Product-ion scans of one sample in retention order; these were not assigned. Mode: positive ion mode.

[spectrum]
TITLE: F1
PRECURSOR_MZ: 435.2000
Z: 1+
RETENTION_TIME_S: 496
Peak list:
241.121(0.04)
255.139(0.04)
257.116(0.04)
279.137(0.03)
283.132(0.06)
285.148(0.03)
287.127(0.04)
297.111(0.03)
297.148(0.07)
301.143(0.05)
311.128(0.03)
311.164(0.04)
315.122(0.04)
315.159(0.06)
325.142(0.07)
329.138(0.05)
329.175(0.05)
343.154(0.09)
357.170(0.08)
357.206(0.04)
361.166(0.05)
375.182(0.06)
389.200(0.04)
391.210(0.04)
399.176(0.04)
403.172(0.08)
417.196(0.03)
435.202(1.00)

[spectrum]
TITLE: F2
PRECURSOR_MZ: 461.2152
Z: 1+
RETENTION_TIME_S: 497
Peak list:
165.089(0.33)
217.121(0.33)
243.136(0.36)
267.136(0.35)
285.147(0.35)
295.132(0.39)
299.163(0.33)
313.143(0.43)
313.179(0.40)
323.162(0.59)
327.158(0.34)
337.142(0.34)
337.179(0.37)
341.174(0.42)
351.159(0.49)
355.153(0.41)
365.173(0.37)
369.170(0.72)
383.185(0.66)
383.222(0.41)
387.178(0.34)
401.196(0.59)
411.179(0.39)
417.228(0.49)
425.197(0.41)
429.147(0.33)
429.189(1.00)
443.201(0.49)

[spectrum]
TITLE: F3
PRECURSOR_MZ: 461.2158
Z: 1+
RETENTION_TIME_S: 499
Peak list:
161.094(0.45)
253.121(0.44)
257.117(0.51)
281.151(0.39)
295.132(0.57)
313.144(0.47)
323.163(0.58)
337.143(0.48)
337.178(0.50)
337.215(0.41)
341.137(0.53)
341.172(0.60)
351.159(0.71)
355.153(0.43)
355.189(0.41)
365.175(0.54)
369.132(0.52)
369.170(0.99)
383.183(1.00)
383.221(0.48)
387.179(0.56)
401.151(0.85)
401.202(0.75)
411.180(0.42)
417.189(0.42)
429.149(0.40)
429.189(0.86)
443.201(0.95)

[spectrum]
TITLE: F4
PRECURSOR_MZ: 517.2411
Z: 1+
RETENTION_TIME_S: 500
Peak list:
95.085(0.03)
123.080(0.03)
145.100(0.03)
147.116(0.03)
149.095(0.04)
159.116(0.03)
161.095(0.03)
165.091(0.03)
177.091(0.03)
181.085(0.03)
189.091(0.03)
191.106(0.03)
203.106(0.04)
229.121(0.03)
231.102(0.04)
259.132(0.03)
281.152(0.03)
347.127(0.04)
379.188(0.03)
393.207(0.04)
439.215(0.03)
457.186(0.04)
473.252(0.04)
485.177(0.04)
485.218(0.06)
499.238(0.05)
504.000(0.05)
517.236(1.00)

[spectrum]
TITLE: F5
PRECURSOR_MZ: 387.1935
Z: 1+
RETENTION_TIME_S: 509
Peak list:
83.050(0.03)
175.015(0.15)
231.077(0.08)
275.067(0.11)
327.157(0.02)
331.129(1.00)

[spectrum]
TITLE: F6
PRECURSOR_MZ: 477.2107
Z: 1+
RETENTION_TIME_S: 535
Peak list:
104.107(0.03)
107.086(0.03)
121.101(0.02)
153.090(0.02)
159.117(0.02)
163.075(0.02)
171.117(0.02)
203.107(0.02)
231.102(0.02)
243.138(0.02)
283.135(0.02)
285.149(0.02)
297.151(0.02)
299.127(0.02)
301.145(0.02)
321.150(0.02)
325.179(0.02)
339.159(0.02)
349.181(0.03)
367.190(0.03)
385.164(0.03)
385.205(0.02)
441.189(0.03)
445.182(0.04)
445.228(0.03)
448.391(0.02)
459.240(0.03)
477.205(1.00)

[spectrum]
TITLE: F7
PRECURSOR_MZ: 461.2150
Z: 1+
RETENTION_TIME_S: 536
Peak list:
107.086(0.02)
165.091(0.02)
203.106(0.02)
205.086(0.02)
213.128(0.02)
217.122(0.02)
267.140(0.02)
281.155(0.02)
313.145(0.02)
313.182(0.02)
323.166(0.02)
327.161(0.02)
341.177(0.03)
351.160(0.02)
351.197(0.02)
355.192(0.03)
365.177(0.02)
369.172(0.03)
369.207(0.02)
383.185(0.02)
383.223(0.03)
385.202(0.03)
401.197(0.03)
401.239(0.02)
411.179(0.02)
429.187(0.05)
443.208(0.03)
461.214(1.00)

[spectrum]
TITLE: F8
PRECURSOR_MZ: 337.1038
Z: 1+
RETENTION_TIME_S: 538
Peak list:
149.096(0.01)
189.091(0.01)
209.135(0.01)
217.085(0.01)
217.122(0.01)
231.138(0.01)
235.133(0.01)
235.149(0.01)
245.154(0.01)
249.127(0.02)
259.133(0.02)
263.106(0.01)
263.146(0.02)
267.139(0.01)
277.122(0.03)
277.160(0.03)
281.137(0.02)
291.136(0.01)
291.174(0.01)
295.170(0.02)
303.023(0.01)
305.117(0.01)
305.177(0.02)
309.149(0.03)
309.185(0.03)
309.223(0.01)
319.165(0.01)
337.101(1.00)

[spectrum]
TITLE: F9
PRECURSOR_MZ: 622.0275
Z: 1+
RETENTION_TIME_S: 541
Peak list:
59.902(0.06)
71.022(0.07)
127.923(0.06)
164.043(0.07)
231.813(0.07)
299.124(0.08)
404.955(0.06)
456.737(0.06)
462.390(0.06)
477.992(0.08)
518.674(0.07)
529.911(0.07)
540.008(0.24)
596.422(0.06)
616.545(0.07)
622.027(1.00)

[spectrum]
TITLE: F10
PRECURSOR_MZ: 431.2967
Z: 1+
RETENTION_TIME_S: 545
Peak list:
161.096(0.01)
173.096(0.01)
191.107(0.01)
269.156(0.01)
279.139(0.02)
283.135(0.02)
283.171(0.02)
293.154(0.01)
297.151(0.02)
311.165(0.02)
321.151(0.02)
325.145(0.02)
339.160(0.03)
339.197(0.02)
353.177(0.02)
353.210(0.02)
357.171(0.01)
371.185(0.02)
371.224(0.02)
381.203(0.03)
385.204(0.01)
387.218(0.02)
395.181(0.02)
395.223(0.02)
399.177(0.04)
399.218(0.03)
413.235(0.02)
431.294(1.00)

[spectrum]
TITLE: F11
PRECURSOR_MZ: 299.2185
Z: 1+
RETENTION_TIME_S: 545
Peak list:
95.085(0.01)
183.117(0.02)
197.096(0.02)
197.132(0.02)
211.111(0.02)
211.148(0.03)
212.155(0.02)
213.164(0.02)
225.090(0.03)
225.127(0.05)
225.164(0.02)
239.106(0.06)
239.142(0.10)
239.178(0.04)
243.101(0.02)
243.138(0.02)
253.158(0.03)
253.194(0.01)
257.117(0.03)
257.154(0.02)
263.142(0.01)
267.101(0.01)
267.138(0.05)
271.133(0.03)
271.169(0.03)
281.153(0.04)
281.190(0.02)
299.221(1.00)

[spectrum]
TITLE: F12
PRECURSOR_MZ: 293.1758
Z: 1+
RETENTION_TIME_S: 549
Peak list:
57.069(0.02)
153.054(0.04)
167.106(0.03)
181.049(0.23)
191.106(0.04)
209.116(0.41)
219.101(0.06)
237.111(1.00)
265.179(0.12)
293.173(0.04)

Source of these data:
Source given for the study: environmental samples
Instrument: Q Exactive
Run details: material: deep seawater dissolved organic matter; setting: California Current Ecosystem, deep water (>500 m)
Data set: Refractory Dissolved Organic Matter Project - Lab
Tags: dissolved organic matter
